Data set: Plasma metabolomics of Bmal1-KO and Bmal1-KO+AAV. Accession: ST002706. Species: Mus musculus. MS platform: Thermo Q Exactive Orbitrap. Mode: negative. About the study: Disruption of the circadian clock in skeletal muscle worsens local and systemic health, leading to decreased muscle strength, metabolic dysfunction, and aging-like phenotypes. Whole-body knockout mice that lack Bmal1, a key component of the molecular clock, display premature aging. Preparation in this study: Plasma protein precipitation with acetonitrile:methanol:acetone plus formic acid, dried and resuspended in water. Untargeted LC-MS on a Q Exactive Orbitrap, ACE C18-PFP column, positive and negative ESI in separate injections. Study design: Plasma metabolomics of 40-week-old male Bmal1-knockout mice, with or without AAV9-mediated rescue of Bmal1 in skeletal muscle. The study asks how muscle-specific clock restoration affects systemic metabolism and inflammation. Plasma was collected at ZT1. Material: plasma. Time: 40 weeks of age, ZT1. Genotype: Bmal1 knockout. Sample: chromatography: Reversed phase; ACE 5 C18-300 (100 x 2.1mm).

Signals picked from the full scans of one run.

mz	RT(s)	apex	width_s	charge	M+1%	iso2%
145.050	468	6.0e5	4	-	-	-
224.056	468	4.6e5	2	-	-	-
658.244	468	3.2e5	3	1	53	10
383.145	468	1.2e5	4	-	-	-
109.041	468	1.0e5	1	-	-	-
189.077	468	9.9e4	4	-	-	-
217.061	468	2.8e5	3	-	-	-
655.224	468	1.9e5	2	-	-	-
241.057	468	1.4e5	3	-	-	-
155.071	468	1.1e5	3	-	-	-
449.151	468	1.0e5	3	-	-	-
500.160	469	3.0e5	4	-	-	-
497.139	469	2.6e5	4	-	-	-
129.997	469	1.9e5	2	-	-	-
225.062	469	1.7e5	20	-	-	-
373.077	469	1.3e5	2	-	-	-
124.007	469	1.3e5	3	-	-	-
219.087	469	1.0e5	1	-	-	-
284.125	469	3.4e5	2	1	22	-
161.082	469	2.1e5	5	-	-	-
90.027	469	1.3e5	67	-	-	-
261.041	469	5.8e5	4	1	14	32
299.071	469	1.5e5	4	-	-	-
290.015	469	1.4e5	2	-	-	-
289.164	469	1.0e5	2	-	-	-
157.050	469	6.5e5	2	1	9	-
113.061	469	5.5e5	2	1	8	-
275.023	469	3.5e5	3	-	-	-
333.118	469	1.5e5	2	-	-	-
342.166	469	1.0e5	1	-	-	-
179.038	469	5.9e5	2	1	8	6
117.019	469	3.6e5	4	-	-	-
196.025	469	3.5e5	2	-	-	-
276.017	469	2.7e5	2	1	14	-
152.035	469	1.8e5	2	-	-	-
215.092	469	1.7e5	2	-	-	-
287.044	469	1.2e5	5	-	-	-
175.025	469	1.0e5	4	-	-	-
324.072	470	3.7e5	2	1	16	-
333.040	470	1.6e5	5	1	22	-
393.080	470	1.4e5	2	-	-	-
312.072	470	4.6e5	3	1	15	-
218.997	470	1.9e5	2	-	-	-
342.075	470	1.6e5	3	1	14	-
288.060	470	1.2e5	2	-	-	-
339.057	470	3.0e5	3	1	15	-
339.165	470	1.0e5	2	1	24	-
326.088	470	8.1e5	3	1	18	2
372.093	470	4.8e5	2	1	17	-
285.061	471	3.0e5	3	1	13	-
237.051	471	2.2e5	3	1	12	-
87.008	471	3.7e5	58	-	-	-
101.024	471	1.7e5	134	-	-	-
201.038	471	1.2e5	3	-	-	-
117.056	471	1.1e5	30	-	-	-
174.002	471	1.0e5	10	-	-	-
337.054	472	3.2e5	3	1	14	-
369.082	472	1.2e5	3	1	17	-
224.999	472	1.0e5	10	-	-	-
144.045	472	3.0e5	3	-	-	-
256.022	472	2.0e5	3	1	12	-
262.127	473	1.8e5	3	1	17	-
203.002	473	7.5e5	3	1	7	4
171.066	473	2.3e5	3	1	10	-
259.108	473	1.0e5	2	1	19	-
270.007	473	1.9e5	3	1	10	-
200.986	473	1.7e5	3	1	9	-
222.080	474	2.8e5	3	1	9	4
102.956	474	1.9e5	18	-	-	-
215.092	474	1.0e5	3	1	11	-
138.056	474	2.4e5	2	1	7	-
307.093	474	2.0e5	2	1	16	4
403.197	475	1.5e5	3	1	26	-
294.101	475	1.3e5	3	1	12	-
125.024	476	5.1e5	2	1	6	-
408.090	476	2.1e5	2	1	17	9
237.001	476	2.0e5	3	1	8	-
315.096	476	4.1e5	2	1	16	2
128.035	476	1.1e5	3	-	-	-
180.973	478	3.3e5	17	-	-	-
241.119	478	1.8e5	3	1	12	-
326.088	478	1.7e5	2	1	19	-
190.928	478	1.6e5	26	-	-	-
146.938	478	1.6e5	27	-	-	-
242.943	478	1.3e5	17	-	-	-
261.007	478	1.9e5	3	-	-	-
234.974	478	1.0e5	3	-	-	-
252.087	479	5.7e5	3	1	13	-
248.960	479	2.1e5	17	1	6	-
290.016	479	1.5e5	3	1	13	-
245.012	479	2.4e5	3	1	9	-
179.038	479	2.7e5	3	1	7	-
433.113	480	2.5e5	4	1	22	5
356.098	481	1.3e5	5	1	20	-
285.132	481	4.6e5	2	1	14	-
243.085	481	2.3e5	4	1	11	-
216.049	481	1.8e5	3	1	8	28
189.030	481	1.8e5	3	1	7	32
85.065	481	1.6e5	3	1	7	-
267.046	481	3.1e5	3	1	10	-
206.046	481	1.4e5	3	-	-	-
311.135	481	1.2e5	3	1	12	-
211.061	482	1.5e5	2	1	12	-
251.067	482	4.8e5	2	1	11	3
203.092	482	3.0e5	3	1	10	-
207.077	482	1.1e5	2	1	12	-
180.030	482	4.7e5	3	-	-	-
321.155	482	2.1e5	3	1	18	-
181.049	483	6.0e5	3	1	8	-
160.040	483	2.1e5	4	-	-	-
249.036	483	1.1e5	4	1	12	-
358.054	483	9.1e5	2	1	17	3
215.092	483	1.7e5	3	1	13	-
282.989	483	1.2e5	3	-	-	-
755.384	484	2.9e5	3	1	46	12
239.103	484	2.6e5	2	1	14	-
227.129	484	1.4e5	2	1	11	-
171.066	484	1.9e5	3	1	9	-
178.978	484	3.5e5	52	1	3	-
155.035	484	2.4e5	3	1	9	-
215.032	484	1.5e5	19	-	-	-
231.041	484	4.5e5	3	1	13	-
260.023	484	3.9e5	3	1	9	-
158.082	484	2.9e5	2	-	-	-
401.156	484	1.7e5	2	1	20	14
259.118	484	1.2e5	3	1	16	-
187.051	484	1.1e5	3	1	13	-
201.038	484	1.1e5	5	-	-	-
157.012	485	4.4e5	17	1	5	-
405.177	485	3.2e5	3	1	22	4
363.166	485	2.9e5	3	1	17	-
176.017	485	1.4e5	3	1	8	-
387.127	485	1.4e5	2	1	16	-
287.125	485	1.1e5	3	1	14	-
323.070	485	2.2e5	2	1	15	-
162.023	485	1.3e5	3	1	20	-
243.171	485	1.0e5	2	1	15	-
259.072	486	3.7e5	3	1	14	-
262.091	486	2.5e5	3	1	17	-
359.098	486	2.3e5	3	1	20	-
274.033	486	1.4e5	2	-	-	-
216.123	486	1.3e5	2	-	-	-
218.996	487	8.9e5	3	1	8	4
290.064	487	3.3e5	2	1	13	-
297.004	487	2.2e5	3	-	-	-
190.051	487	1.5e5	3	1	15	-
210.040	487	1.3e5	3	-	-	-
138.056	487	9.9e4	3	-	-	-
285.170	487	1.9e5	2	1	21	-
303.018	487	1.5e5	2	1	11	-
77.039	487	1.3e5	1	-	-	-
137.024	488	5.9e5	3	-	-	-
308.008	488	3.5e5	3	1	13	-
183.029	488	2.3e5	2	1	7	-
580.130	488	1.6e5	2	1	35	-
262.011	488	1.5e5	3	1	10	-
201.113	488	3.5e5	3	1	13	-
447.078	488	3.0e5	2	1	24	-
214.027	488	2.5e5	2	-	-	-
77.039	488	1.9e5	1	1	7	-
270.008	488	1.3e5	4	-	-	-
395.064	488	1.1e5	1	-	-	-
236.009	488	6.1e5	3	1	11	34
292.031	488	1.1e5	3	-	-	-
158.119	489	2.5e5	2	-	-	-
263.104	489	1.8e5	2	1	16	-
261.134	489	2.4e5	2	1	19	-
404.192	489	6.0e5	2	1	17	3
314.025	489	5.4e5	4	1	14	-
261.088	489	4.9e5	3	-	-	-
263.028	489	3.0e5	4	-	-	-
387.165	489	2.3e5	2	1	19	-
455.068	490	5.9e5	2	1	20	10
423.066	490	1.4e5	2	1	22	-
443.167	490	1.5e5	3	1	22	-
212.093	490	1.5e5	2	-	-	-
157.050	490	1.3e5	4	1	11	-
92.983	491	3.4e5	2	-	-	-
157.012	491	3.0e5	6	-	-	-
263.140	491	1.5e5	3	1	17	-
358.001	491	1.4e5	2	1	11	-
290.013	491	7.5e5	2	1	10	8
421.136	491	4.2e5	2	1	20	-
375.130	491	2.2e5	2	1	19	-
238.069	491	1.9e5	3	1	9	-
399.165	491	1.4e5	2	1	21	-
255.088	491	1.4e5	2	1	12	-
167.038	491	1.2e5	3	1	9	-
199.059	492	7.2e5	3	1	7	-
267.046	492	1.1e5	3	1	9	-
203.002	492	3.4e5	3	1	7	3
227.129	492	3.2e5	2	1	12	-
401.181	492	2.6e5	2	1	23	-
431.192	492	1.1e5	2	1	27	-
180.973	493	2.7e5	6	1	5	-
242.103	493	1.4e5	2	1	13	-
160.040	493	1.3e5	4	-	-	-
248.960	493	2.0e5	6	-	-	-
383.098	493	1.6e5	2	1	19	-
253.083	493	4.8e5	2	1	11	-
273.091	494	8.4e5	3	1	13	4
334.982	494	2.4e5	2	1	12	-
376.064	494	3.0e5	2	1	17	-
203.129	494	1.0e5	5	1	9	-
240.085	495	1.6e5	2	-	-	-
324.015	495	1.3e5	2	-	-	-
191.038	495	1.0e5	2	-	-	-
243.080	495	3.5e5	2	1	10	-
296.979	495	2.2e5	1	-	-	-
242.996	495	8.1e5	3	1	7	-
204.069	495	1.5e5	3	-	-	-
80.964	495	1.3e5	1	-	-	-
480.003	495	4.5e5	2	1	18	13
170.833	495	1.8e5	4	-	-	-
521.085	495	1.4e5	2	1	15	-
458.022	495	1.3e5	2	-	-	-
172.830	495	1.2e5	2	-	-	-
241.119	495	1.1e5	2	-	-	-
199.805	496	6.4e5	1	-	-	-
341.960	496	3.2e5	4	-	-	-
158.847	496	1.9e5	1	-	-	-
151.040	496	1.4e5	2	-	-	-
295.963	496	1.3e5	4	-	-	-
255.822	496	3.8e5	2	-	-	-
257.818	496	3.7e5	1	-	-	-
514.980	496	2.2e5	4	1	32	-
404.192	496	4.6e5	2	1	25	-
81.952	496	1.2e5	1	-	-	-
259.815	496	1.2e5	2	-	-	-
705.059	496	2.7e5	2	1	34	-
503.080	496	1.7e5	2	-	-	-
728.136	496	3.6e5	2	1	41	27
80.964	496	3.5e5	2	-	-	-
211.687	496	1.8e5	3	-	-	-
210.993	496	1.7e5	4	-	-	-
617.200	496	1.6e5	2	1	38	-
475.100	496	1.5e5	2	-	-	-
325.981	496	1.4e5	4	-	-	-
519.075	496	1.3e5	2	-	-	-
311.124	496	1.1e5	2	-	-	-
96.960	496	1.1e5	4	-	-	-
660.002	496	1.1e5	2	-	-	-
157.086	496	1.1e5	2	-	-	-
655.049	496	1.0e5	2	-	-	-
132.045	497	8.2e5	3	1	9	-
212.323	497	4.4e5	2	-	-	-
211.676	497	3.1e5	2	-	-	-
243.990	497	2.1e5	3	-	-	-
281.984	497	1.9e5	4	-	-	-
345.055	497	1.2e5	2	-	-	-
681.983	497	2.4e5	3	-	-	-
700.105	497	1.4e5	2	1	16	-
77.038	497	1.3e5	1	-	-	-
262.091	497	7.2e5	3	1	20	-
87.008	497	3.8e5	75	-	-	-
641.102	497	1.2e5	2	-	-	-
672.075	497	1.0e5	1	-	-	-
280.993	497	5.1e5	5	-	-	-
573.079	497	4.0e5	2	1	29	-
162.055	497	3.0e5	2	-	-	-
462.968	497	1.8e5	4	-	-	-
677.182	497	1.2e5	2	1	26	-
175.024	498	1.0e5	2	-	-	-
217.107	498	1.8e5	3	-	-	-
286.089	498	1.4e5	3	-	-	-
283.069	498	2.8e5	2	-	-	-
385.113	498	1.3e5	4	1	23	-
179.035	498	1.3e5	2	-	-	-
168.836	498	1.2e5	4	-	-	-
158.082	498	4.3e5	3	1	8	-
269.961	499	3.0e5	6	1	10	38
304.122	499	2.4e5	2	1	17	-
296.979	499	1.9e5	2	1	14	-
347.977	499	4.9e5	3	-	-	-
324.015	499	1.7e5	2	1	10	-
153.019	500	8.4e5	3	1	8	-
317.033	500	7.3e5	2	1	16	-
224.002	500	2.0e5	6	-	-	-
256.065	500	1.8e5	3	1	14	-
267.992	500	1.7e5	5	1	16	-
340.994	500	1.2e5	3	1	18	-
239.997	501	6.5e5	3	1	11	-
317.124	501	8.2e5	2	1	16	2
166.051	501	4.0e5	2	1	8	-
310.000	501	2.4e5	3	1	12	-
269.100	501	6.6e5	2	1	13	-
214.108	501	5.1e5	3	1	12	-
171.066	501	3.3e5	3	1	9	-
274.111	502	3.2e5	2	1	15	5
287.186	503	2.7e5	2	1	15	-
246.038	503	1.3e5	3	1	10	-
222.026	503	3.2e5	3	1	8	9
174.023	503	2.0e5	2	1	20	5
433.113	503	1.7e5	2	1	23	-
297.061	503	1.1e5	3	1	13	-
190.051	503	7.2e5	2	1	10	-
170.082	503	2.4e5	3	1	9	-
307.139	503	1.7e5	2	1	18	-
220.061	503	1.5e5	3	1	14	-
258.038	503	1.5e5	2	1	13	-
233.006	503	1.3e5	2	1	10	-
196.061	503	1.1e5	2	1	9	-
301.038	504	3.2e5	3	1	14	4
295.130	504	5.0e5	3	1	16	-
248.960	504	2.3e5	9	-	-	-
215.092	505	1.8e5	3	1	11	-
145.087	505	2.2e5	14	-	-	-
232.117	505	1.3e5	2	1	20	-
159.066	506	1.8e5	3	1	9	-
257.103	506	1.3e5	3	1	14	-
130.087	506	5.3e5	2	1	7	-
308.072	507	2.0e5	3	1	13	-
263.023	507	1.4e5	2	1	10	-
230.056	507	1.3e5	2	1	8	32
199.097	507	1.4e5	3	1	12	-
242.996	507	5.1e5	3	1	10	5
74.024	508	6.1e5	1	-	-	-
387.151	508	1.5e5	2	1	22	-
244.028	508	1.2e5	3	-	-	-
245.012	508	6.4e5	3	1	10	4
304.080	508	2.3e5	3	-	-	-
206.028	508	1.5e5	2	-	-	-
328.041	508	5.6e5	3	-	-	-
322.024	508	2.2e5	3	1	17	-
157.087	508	1.6e5	3	1	16	-
372.130	508	1.3e5	3	1	17	-
250.025	509	5.0e5	3	1	11	32
475.109	509	1.5e5	2	1	27	-
228.043	509	1.8e5	2	1	12	34
276.028	509	1.2e5	3	1	13	-
334.133	509	1.1e5	2	1	27	-
243.123	509	3.4e5	3	1	17	-
277.044	509	2.2e5	3	1	15	-
227.129	509	1.7e5	3	1	19	-
371.134	509	3.3e5	3	-	-	-
126.092	509	2.3e5	2	1	7	-
419.125	509	1.9e5	2	1	24	-
332.125	509	9.4e5	2	1	18	-
272.057	509	2.5e5	3	1	12	-
211.025	510	1.3e5	2	-	-	-
187.097	510	1.3e5	16	-	-	-
113.989	510	1.2e5	25	-	-	-
214.108	510	1.1e5	3	-	-	-
250.070	510	1.7e5	3	-	-	-
215.032	511	1.0e5	20	-	-	-
252.085	511	3.6e5	3	1	11	-
170.082	511	1.3e5	3	1	10	-
216.030	511	8.5e5	3	1	12	1
116.050	511	2.2e5	3	-	-	-
172.040	511	2.0e5	3	1	12	-
269.012	511	1.9e5	3	-	-	-
107.050	512	1.7e5	3	1	8	-
219.027	512	1.1e5	3	1	12	-
144.045	512	5.8e5	3	-	-	-
151.040	512	2.8e5	3	1	8	-
190.051	512	1.5e5	3	1	14	-
146.061	512	1.0e5	3	1	13	-
348.087	512	6.9e5	3	1	15	4
270.007	512	5.9e5	3	1	11	4
370.068	512	2.6e5	3	1	15	6
242.140	512	7.8e5	3	1	13	1
270.096	512	1.4e5	3	1	12	-
168.989	513	1.2e5	5	-	-	-
311.020	513	1.5e5	3	-	-	-
195.066	513	1.6e5	3	1	12	-
231.027	513	1.4e5	7	-	-	-
317.033	513	1.0e5	3	1	15	-
279.018	514	2.6e5	3	1	12	-
225.113	514	1.1e5	3	1	12	-
127.076	514	6.5e5	2	1	7	-
193.048	514	3.9e5	2	1	7	3
159.066	515	6.2e5	2	1	7	-
257.103	515	3.7e5	3	1	13	-
254.103	515	2.0e5	3	1	16	-
215.128	515	1.6e5	2	1	10	-
240.085	516	8.6e5	3	1	10	2
170.082	516	6.3e5	3	1	8	-
308.073	516	1.1e5	3	1	12	-
277.082	516	1.0e5	2	1	16	-
272.057	516	1.3e5	2	1	13	-
190.928	516	5.3e5	1	-	-	-
146.938	516	5.0e5	1	-	-	-
102.956	516	1.9e5	12	-	-	-
231.931	516	1.7e5	3	1	13	-
180.973	517	3.3e5	12	-	-	-
153.019	517	2.5e5	3	1	6	-
242.943	517	1.4e5	12	-	-	-
228.123	517	1.1e5	3	1	14	-
185.082	517	2.0e5	4	1	10	-
217.108	517	5.6e5	3	1	11	-
403.197	517	1.8e5	3	1	20	-
132.049	517	1.3e5	2	1	7	-
270.096	518	1.8e5	2	1	10	-
157.012	518	3.6e5	12	-	-	-
411.238	518	1.6e5	4	1	24	6
258.038	519	4.1e5	2	1	13	-
222.077	519	1.5e5	3	1	12	-
309.101	519	1.2e5	3	1	15	-
146.061	519	1.7e5	3	1	11	-
183.066	519	3.9e5	3	1	10	-
